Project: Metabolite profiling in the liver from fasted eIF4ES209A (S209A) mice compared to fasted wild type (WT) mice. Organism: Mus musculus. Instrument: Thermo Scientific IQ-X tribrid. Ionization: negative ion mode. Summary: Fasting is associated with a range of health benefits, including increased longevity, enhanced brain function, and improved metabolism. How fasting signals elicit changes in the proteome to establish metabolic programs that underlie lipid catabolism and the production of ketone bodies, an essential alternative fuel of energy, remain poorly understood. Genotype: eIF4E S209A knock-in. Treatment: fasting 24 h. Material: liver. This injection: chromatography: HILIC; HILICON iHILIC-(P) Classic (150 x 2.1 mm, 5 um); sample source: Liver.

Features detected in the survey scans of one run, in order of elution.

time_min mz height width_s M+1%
4.27 341.039 4.3e4 11 -
4.27 509.114 4.1e4 11 -
4.27 112.017 3.9e4 11 -
4.27 212.003 3.9e4 8 -
4.27 283.083 3.2e4 8 -
4.27 82.030 3.0e4 18 -
4.27 124.007 2.9e4 15 -
4.27 181.051 2.9e4 9 -
4.27 210.044 2.7e4 9 -
4.27 188.093 2.7e4 20 -
4.27 320.122 2.5e4 18 35
4.27 261.134 2.4e4 8 -
4.27 507.147 2.3e4 9 -
4.27 248.151 2.2e4 9 -
4.27 243.043 2.0e4 9 -
4.27 132.013 1.9e4 24 -
4.27 281.018 1.9e4 14 -
4.27 499.308 1.8e4 17 -
4.27 495.118 1.8e4 9 -
4.27 232.119 1.5e4 8 -
4.27 187.109 1.5e4 17 -
4.27 180.034 1.5e4 9 -
4.29 425.125 2.3e5 9 18
4.29 130.087 2.2e5 11 6
4.29 85.030 1.6e5 21 -
4.29 111.024 1.5e5 9 -
4.29 536.210 9.7e4 9 31
4.29 202.109 8.5e4 9 -
4.29 192.034 6.4e4 8 -
4.29 161.009 4.9e4 15 -
4.29 399.080 3.3e4 8 -
4.29 116.038 2.6e4 12 -
4.29 244.119 2.5e4 11 -
4.29 194.013 2.3e4 14 -
4.29 189.004 2.2e4 18 -
4.29 308.050 1.9e4 14 -
4.29 225.088 1.8e4 11 -
4.29 245.139 1.8e4 9 -
4.29 243.086 1.7e4 17 -
4.29 618.307 1.6e4 24 -
